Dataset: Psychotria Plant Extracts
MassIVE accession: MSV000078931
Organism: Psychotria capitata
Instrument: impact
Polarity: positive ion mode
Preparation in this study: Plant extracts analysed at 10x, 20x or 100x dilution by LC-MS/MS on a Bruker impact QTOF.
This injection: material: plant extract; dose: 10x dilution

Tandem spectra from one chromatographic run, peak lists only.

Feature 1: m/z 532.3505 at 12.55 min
166.093, 93% / 177.115, 75% / 307.969, 100% / 363.177, 72% / 387.907, 72% / 394.299, 72% / 477.850, 72% / 497.322, 72% / 512.672, 82% / 524.917, 78% / 526.377, 81% / 529.371, 73% / 530.320, 82% / 530.375, 78%

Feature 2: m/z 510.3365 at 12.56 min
144.070, 38% / 165.132, 30% / 191.024, 28% / 194.942, 100% / 340.136, 29% / 369.205, 37% / 413.272, 28% / 417.298, 29% / 447.371, 28% / 451.976, 42% / 473.025, 43% / 476.403, 37% / 480.238, 31% / 508.279, 31%

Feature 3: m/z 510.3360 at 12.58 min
120.954, 3% / 210.115, 3% / 235.976, 2% / 295.231, 2% / 315.160, 2% / 371.258, 2% / 384.200, 2% / 410.250, 2% / 411.275, 3% / 413.261, 3% / 461.273, 2% / 483.178, 3% / 507.364, 2% / 510.343, 100%

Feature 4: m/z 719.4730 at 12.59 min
155.110, 12% / 178.936, 11% / 188.106, 13% / 276.922, 11% / 302.122, 12% / 329.206, 100% / 330.217, 36% / 363.946, 12% / 413.261, 41% / 414.274, 15% / 421.329, 11% / 455.261, 11% / 519.258, 17% / 587.282, 12%

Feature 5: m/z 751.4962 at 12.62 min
205.171, 30% / 229.147, 26% / 245.175, 33% / 316.302, 30% / 359.253, 28% / 361.230, 100% / 362.240, 93% / 363.249, 84% / 413.258, 59% / 413.297, 38% / 683.429, 28% / 711.949, 30% / 718.548, 27% / 749.450, 52%

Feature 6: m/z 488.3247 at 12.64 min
144.072, 2% / 169.916, 2% / 184.960, 2% / 268.851, 3% / 314.270, 2% / 317.957, 2% / 377.434, 2% / 393.205, 2% / 414.911, 2% / 442.384, 3% / 448.180, 2% / 456.514, 3% / 486.403, 3% / 488.331, 100%

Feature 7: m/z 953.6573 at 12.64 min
113.063, 100% / 200.959, 81% / 230.925, 88% / 277.144, 86% / 293.941, 79% / 305.216, 88% / 335.254, 86% / 397.261, 74% / 452.471, 79% / 464.094, 76% / 563.234, 81% / 746.819, 79% / 771.550, 76% / 950.120, 81%

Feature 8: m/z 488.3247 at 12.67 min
152.081, 3% / 167.208, 2% / 189.111, 3% / 226.950, 4% / 317.208, 8% / 330.236, 3% / 358.190, 2% / 378.390, 3% / 399.203, 3% / 432.096, 3% / 448.201, 2% / 459.325, 2% / 463.258, 2% / 488.331, 100%

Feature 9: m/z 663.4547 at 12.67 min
142.077, 4% / 149.135, 4% / 184.893, 4% / 247.765, 4% / 338.175, 4% / 380.239, 4% / 388.848, 4% / 469.784, 4% / 621.083, 4% / 630.513, 4% / 638.650, 4% / 654.796, 4% / 661.874, 4% / 663.464, 100%

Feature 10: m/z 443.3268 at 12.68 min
141.069, 8% / 147.122, 11% / 204.948, 11% / 212.003, 11% / 225.170, 10% / 231.173, 9% / 234.234, 11% / 254.845, 11% / 293.017, 9% / 303.958, 8% / 354.208, 9% / 379.699, 8% / 396.856, 8% / 443.333, 100%

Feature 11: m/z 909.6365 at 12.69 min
139.865, 3% / 145.101, 3% / 147.045, 3% / 158.964, 6% / 226.950, 6% / 227.956, 4% / 245.054, 3% / 259.085, 3% / 300.153, 3% / 430.923, 3% / 468.900, 3% / 472.899, 3% / 906.576, 3% / 909.650, 100%

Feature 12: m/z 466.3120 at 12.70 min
121.112, 4% / 225.035, 4% / 277.213, 7% / 282.066, 5% / 286.014, 5% / 295.221, 5% / 308.304, 5% / 329.278, 4% / 331.223, 4% / 399.175, 4% / 399.314, 4% / 427.722, 5% / 464.303, 7% / 466.318, 100%

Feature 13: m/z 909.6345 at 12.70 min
137.018, 2% / 223.137, 2% / 223.158, 2% / 351.158, 2% / 422.764, 2% / 445.315, 2% / 525.099, 3% / 629.229, 2% / 667.143, 2% / 677.436, 2% / 733.639, 2% / 895.071, 2% / 897.067, 3% / 909.645, 100%

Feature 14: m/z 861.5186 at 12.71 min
121.007, 5% / 149.133, 7% / 243.086, 8% / 365.229, 17% / 421.260, 8% / 513.229, 6% / 519.288, 16% / 520.285, 23% / 583.312, 20% / 584.311, 13% / 681.470, 6% / 859.481, 6% / 859.521, 7% / 861.530, 100%

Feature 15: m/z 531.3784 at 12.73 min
236.854, 76% / 315.177, 77% / 326.179, 92% / 341.304, 90% / 346.734, 76% / 379.288, 76% / 415.475, 97% / 432.328, 76% / 463.785, 89% / 488.327, 77% / 497.340, 86% / 501.323, 90% / 503.007, 100% / 529.454, 94%

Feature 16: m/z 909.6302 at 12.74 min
159.966, 58% / 209.112, 69% / 226.953, 100% / 265.971, 97% / 293.119, 67% / 362.922, 64% / 374.297, 58% / 389.202, 74% / 430.972, 58% / 483.225, 55% / 519.291, 60% / 559.263, 59% / 575.233, 55% / 845.535, 60%

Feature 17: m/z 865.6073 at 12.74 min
226.949, 2% / 284.840, 2% / 323.189, 2% / 323.224, 2% / 351.155, 2% / 434.906, 2% / 445.281, 2% / 481.409, 2% / 484.775, 2% / 520.291, 2% / 588.271, 2% / 862.525, 3% / 863.539, 3% / 865.619, 100%

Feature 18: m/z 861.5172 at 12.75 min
366.251, 65% / 454.853, 77% / 512.068, 69% / 519.280, 100% / 539.422, 88% / 553.302, 87% / 559.292, 74% / 582.308, 88% / 583.309, 97% / 696.015, 62% / 792.914, 69% / 793.464, 71% / 850.825, 74% / 859.531, 88%

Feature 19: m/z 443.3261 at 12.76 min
142.940, 75% / 161.118, 67% / 187.034, 57% / 200.226, 57% / 216.905, 57% / 238.770, 62% / 242.843, 61% / 297.195, 59% / 300.184, 67% / 307.229, 62% / 374.301, 57% / 395.719, 57% / 403.737, 66% / 407.152, 100%

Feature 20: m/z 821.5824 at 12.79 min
193.054, 56% / 226.952, 100% / 290.206, 52% / 306.897, 45% / 343.193, 46% / 347.917, 44% / 363.153, 47% / 640.850, 44% / 681.739, 45% / 749.541, 45% / 757.466, 56% / 787.040, 69% / 818.511, 48% / 819.547, 45%

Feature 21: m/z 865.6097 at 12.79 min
129.989, 5% / 158.978, 5% / 167.834, 5% / 226.950, 5% / 242.933, 5% / 261.231, 5% / 265.962, 5% / 320.856, 7% / 371.177, 5% / 456.834, 7% / 731.444, 6% / 744.460, 5% / 863.543, 5% / 865.620, 100%

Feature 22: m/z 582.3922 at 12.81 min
158.963, 42% / 239.952, 38% / 263.086, 40% / 281.167, 37% / 283.250, 38% / 311.278, 44% / 358.974, 42% / 369.985, 38% / 379.269, 43% / 412.179, 38% / 443.205, 100% / 517.211, 40% / 540.840, 40% / 576.881, 46%

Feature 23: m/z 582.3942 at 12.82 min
158.968, 2% / 221.985, 2% / 223.060, 2% / 254.861, 2% / 283.287, 2% / 311.292, 2% / 313.265, 2% / 376.271, 2% / 382.193, 2% / 447.316, 2% / 538.006, 3% / 564.505, 2% / 574.016, 3% / 582.399, 100%

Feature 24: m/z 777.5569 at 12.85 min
131.936, 1% / 203.109, 1% / 210.014, 1% / 217.075, 1% / 226.959, 1% / 248.932, 1% / 371.162, 1% / 455.248, 1% / 625.898, 2% / 637.385, 1% / 681.188, 1% / 746.016, 1% / 765.558, 1% / 777.568, 100%

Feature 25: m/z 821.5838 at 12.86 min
125.912, 8% / 158.970, 15% / 219.186, 7% / 226.947, 9% / 235.164, 7% / 242.925, 7% / 243.091, 7% / 243.942, 7% / 289.175, 7% / 627.289, 7% / 679.548, 7% / 717.374, 8% / 751.427, 7% / 821.592, 100%

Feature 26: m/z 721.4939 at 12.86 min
158.971, 97% / 174.079, 85% / 243.082, 90% / 324.209, 88% / 371.153, 100% / 395.252, 85% / 486.161, 80% / 497.287, 85% / 564.122, 97% / 580.299, 88% / 686.447, 88% / 696.325, 90% / 707.165, 80% / 719.028, 95%

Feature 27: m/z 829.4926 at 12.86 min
119.088, 10% / 216.920, 14% / 226.947, 16% / 243.080, 10% / 250.889, 11% / 333.201, 13% / 453.208, 12% / 519.290, 21% / 551.276, 15% / 552.278, 10% / 553.289, 13% / 559.814, 9% / 826.459, 13% / 829.500, 100%

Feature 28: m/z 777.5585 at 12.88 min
150.942, 2% / 158.967, 2% / 182.979, 2% / 226.949, 3% / 231.140, 2% / 303.189, 3% / 310.079, 2% / 361.074, 2% / 388.135, 2% / 439.136, 2% / 582.382, 2% / 643.403, 2% / 774.135, 2% / 777.568, 100%

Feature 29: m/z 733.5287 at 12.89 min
226.955, 78% / 265.974, 65% / 301.203, 58% / 333.233, 72% / 362.918, 62% / 435.259, 62% / 477.290, 100% / 487.954, 59% / 505.309, 66% / 549.195, 60% / 567.598, 59% / 625.605, 66% / 664.365, 58% / 665.407, 69%

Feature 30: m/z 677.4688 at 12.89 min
151.113, 74% / 200.861, 72% / 214.112, 75% / 226.956, 85% / 301.189, 72% / 349.315, 88% / 525.180, 77% / 577.398, 90% / 582.246, 84% / 642.434, 87% / 642.928, 82% / 659.443, 93% / 674.458, 100% / 675.432, 74%

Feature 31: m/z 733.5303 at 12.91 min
105.072, 22% / 132.087, 27% / 181.059, 24% / 226.949, 25% / 252.875, 37% / 325.211, 100% / 337.256, 26% / 427.344, 27% / 448.269, 23% / 529.404, 26% / 621.639, 23% / 722.197, 26% / 731.132, 27% / 731.503, 29%

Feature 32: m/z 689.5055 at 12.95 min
149.135, 81% / 273.228, 69% / 353.258, 74% / 360.327, 88% / 404.918, 65% / 572.340, 69% / 634.839, 65% / 645.476, 65% / 647.432, 73% / 686.915, 100% / 686.962, 64% / 687.431, 71% / 687.491, 73% / 687.553, 77%

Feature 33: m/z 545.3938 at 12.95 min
209.112, 8% / 233.139, 8% / 236.947, 8% / 252.876, 7% / 299.123, 8% / 388.237, 7% / 487.215, 9% / 511.817, 9% / 512.321, 10% / 521.934, 8% / 538.386, 10% / 542.694, 8% / 543.127, 8% / 545.400, 100%

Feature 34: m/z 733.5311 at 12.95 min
184.890, 10% / 226.949, 17% / 294.929, 6% / 305.178, 5% / 325.216, 5% / 371.162, 7% / 399.206, 7% / 419.020, 5% / 471.390, 6% / 498.913, 6% / 527.867, 5% / 545.237, 5% / 621.416, 5% / 733.540, 100%

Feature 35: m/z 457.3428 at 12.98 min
111.120, 3% / 152.998, 3% / 202.778, 3% / 209.772, 3% / 276.975, 3% / 288.936, 3% / 329.130, 3% / 375.828, 3% / 415.224, 3% / 423.829, 3% / 455.297, 4% / 455.329, 6% / 455.367, 3% / 457.349, 100%

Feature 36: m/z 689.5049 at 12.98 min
158.961, 66% / 174.957, 88% / 216.917, 79% / 226.956, 100% / 350.290, 82% / 353.275, 84% / 462.316, 69% / 515.665, 67% / 559.683, 67% / 589.812, 67% / 610.327, 67% / 654.537, 69% / 686.445, 93% / 687.463, 84%

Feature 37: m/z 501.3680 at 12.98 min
109.065, 7% / 126.977, 10% / 158.959, 16% / 171.012, 7% / 200.173, 8% / 226.971, 8% / 285.146, 8% / 293.167, 8% / 385.328, 7% / 414.162, 10% / 414.275, 7% / 467.376, 9% / 471.459, 7% / 501.373, 100%

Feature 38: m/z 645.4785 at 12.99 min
157.104, 62% / 283.265, 85% / 284.271, 78% / 341.212, 66% / 355.067, 67% / 369.289, 62% / 371.167, 63% / 372.180, 67% / 545.251, 71% / 575.290, 96% / 629.449, 70% / 643.053, 62% / 643.425, 100% / 643.482, 100%

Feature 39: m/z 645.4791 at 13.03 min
137.134, 76% / 212.975, 100% / 216.897, 76% / 286.280, 76% / 371.152, 76% / 410.782, 84% / 435.238, 84% / 449.791, 81% / 576.279, 95% / 638.851, 76% / 641.939, 77% / 642.025, 85% / 642.435, 79% / 643.457, 98%

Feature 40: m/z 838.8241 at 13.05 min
158.966, 26% / 190.936, 10% / 200.959, 10% / 226.952, 100% / 267.964, 11% / 362.923, 28% / 430.905, 14% / 505.514, 11% / 544.340, 12% / 555.143, 10% / 566.886, 13% / 571.216, 11% / 572.382, 12% / 836.580, 22%

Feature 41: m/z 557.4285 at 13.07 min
226.956, 2% / 299.171, 3% / 322.313, 3% / 340.349, 2% / 389.300, 2% / 398.714, 2% / 444.526, 3% / 479.863, 2% / 513.538, 2% / 553.012, 2% / 554.670, 2% / 555.397, 3% / 555.849, 3% / 557.437, 100%

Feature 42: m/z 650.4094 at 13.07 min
105.072, 5% / 226.949, 8% / 242.928, 6% / 319.247, 5% / 322.259, 5% / 353.112, 5% / 355.176, 9% / 357.197, 8% / 511.326, 5% / 629.075, 5% / 630.098, 5% / 647.464, 35% / 648.470, 17% / 650.416, 100%

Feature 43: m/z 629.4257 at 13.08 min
109.103, 53% / 156.977, 75% / 189.122, 70% / 191.071, 62% / 199.821, 57% / 290.949, 55% / 291.894, 62% / 317.210, 61% / 336.233, 78% / 399.275, 100% / 489.300, 53% / 494.159, 57% / 563.116, 83% / 627.424, 83%

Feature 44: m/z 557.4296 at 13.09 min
122.042, 34% / 216.911, 28% / 226.240, 31% / 238.933, 29% / 249.114, 29% / 284.333, 29% / 301.211, 100% / 327.252, 30% / 487.681, 30% / 501.250, 29% / 522.958, 29% / 540.359, 30% / 543.227, 30% / 545.795, 35%

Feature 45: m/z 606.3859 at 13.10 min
144.080, 13% / 200.952, 14% / 226.946, 31% / 233.196, 12% / 265.959, 38% / 283.268, 17% / 406.265, 13% / 430.005, 14% / 433.210, 13% / 502.405, 13% / 546.716, 13% / 603.438, 93% / 603.526, 15% / 604.449, 100%

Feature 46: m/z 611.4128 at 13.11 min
200.951, 30% / 234.197, 22% / 255.252, 26% / 283.262, 100% / 310.313, 26% / 311.302, 37% / 335.251, 29% / 373.093, 22% / 525.400, 22% / 577.627, 23% / 607.390, 29% / 608.396, 22% / 609.363, 25% / 609.760, 25%

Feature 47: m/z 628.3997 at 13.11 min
137.125, 56% / 265.182, 61% / 315.170, 57% / 317.210, 65% / 333.196, 54% / 335.220, 100% / 348.267, 68% / 461.174, 72% / 584.281, 54% / 597.873, 53% / 611.429, 72% / 625.393, 59% / 626.384, 74% / 626.425, 74%

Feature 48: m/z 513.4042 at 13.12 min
225.809, 87% / 228.028, 84% / 237.115, 79% / 241.057, 89% / 242.183, 100% / 266.870, 74% / 332.297, 97% / 341.095, 76% / 347.743, 86% / 384.996, 74% / 388.237, 76% / 417.799, 84% / 455.308, 76% / 467.315, 76%

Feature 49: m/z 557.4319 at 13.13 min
226.957, 4% / 301.209, 44% / 302.215, 8% / 302.242, 5% / 358.288, 4% / 373.228, 4% / 435.354, 4% / 455.435, 4% / 490.225, 4% / 493.142, 4% / 525.870, 4% / 554.887, 4% / 555.386, 5% / 557.437, 100%

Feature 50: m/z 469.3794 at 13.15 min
104.042, 2% / 116.050, 2% / 129.985, 3% / 172.120, 2% / 225.914, 2% / 255.879, 2% / 290.067, 2% / 308.671, 2% / 371.856, 2% / 386.247, 2% / 411.093, 2% / 447.931, 2% / 467.326, 2% / 469.386, 100%

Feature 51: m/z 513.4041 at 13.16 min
133.088, 2% / 162.930, 2% / 192.932, 2% / 249.136, 2% / 288.182, 2% / 364.216, 2% / 431.732, 2% / 446.665, 2% / 470.703, 2% / 494.787, 2% / 495.509, 2% / 497.998, 2% / 510.570, 2% / 513.411, 100%

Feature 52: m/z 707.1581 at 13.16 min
135.121, 58% / 149.028, 54% / 226.952, 95% / 235.182, 58% / 289.183, 53% / 292.105, 55% / 301.206, 67% / 302.221, 68% / 310.331, 53% / 357.223, 65% / 611.414, 54% / 663.072, 54% / 705.373, 64% / 705.504, 100%

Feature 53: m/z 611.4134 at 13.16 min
200.957, 19% / 255.235, 20% / 283.262, 100% / 327.232, 21% / 352.263, 14% / 355.068, 16% / 471.057, 15% / 540.340, 18% / 540.854, 14% / 590.600, 17% / 603.194, 16% / 604.030, 15% / 609.312, 14% / 609.473, 14%

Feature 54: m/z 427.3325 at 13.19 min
125.961, 6% / 151.179, 8% / 158.956, 6% / 176.929, 7% / 225.179, 7% / 271.231, 8% / 311.304, 7% / 327.230, 9% / 340.117, 6% / 386.236, 8% / 394.042, 8% / 403.685, 10% / 425.221, 7% / 425.360, 100%

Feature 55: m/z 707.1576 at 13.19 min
158.963, 9% / 209.026, 5% / 211.097, 4% / 226.951, 7% / 256.162, 4% / 379.917, 5% / 401.230, 5% / 445.777, 4% / 502.311, 5% / 668.753, 5% / 678.427, 5% / 704.479, 6% / 705.468, 5% / 707.167, 100%

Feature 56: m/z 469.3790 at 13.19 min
144.173, 3% / 172.113, 3% / 198.764, 3% / 208.109, 3% / 268.091, 4% / 278.899, 3% / 311.104, 3% / 312.698, 3% / 368.276, 3% / 390.876, 4% / 427.138, 4% / 428.084, 4% / 467.298, 4% / 469.385, 100%

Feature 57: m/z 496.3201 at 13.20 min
105.937, 7% / 158.965, 38% / 201.100, 8% / 223.744, 8% / 226.952, 57% / 307.176, 9% / 395.157, 8% / 422.334, 8% / 431.240, 8% / 457.114, 13% / 460.294, 8% / 489.229, 9% / 494.564, 12% / 496.327, 100%

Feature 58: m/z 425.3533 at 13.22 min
107.083, 72% / 160.122, 89% / 177.001, 81% / 186.124, 98% / 224.051, 76% / 272.111, 74% / 287.339, 67% / 294.836, 70% / 334.682, 81% / 343.839, 100% / 354.981, 93% / 384.438, 80% / 385.184, 78% / 421.501, 70%

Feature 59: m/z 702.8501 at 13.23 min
116.107, 8% / 158.965, 27% / 226.952, 100% / 227.956, 11% / 301.203, 6% / 301.227, 6% / 362.928, 11% / 385.221, 9% / 449.259, 7% / 485.293, 6% / 582.421, 7% / 671.451, 7% / 699.982, 8% / 700.929, 7%

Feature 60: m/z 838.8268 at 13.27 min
129.989, 8% / 158.966, 38% / 174.014, 8% / 226.953, 100% / 227.957, 16% / 265.974, 8% / 294.940, 11% / 339.157, 11% / 362.928, 39% / 377.265, 9% / 411.223, 9% / 430.915, 21% / 441.295, 9% / 634.854, 8%
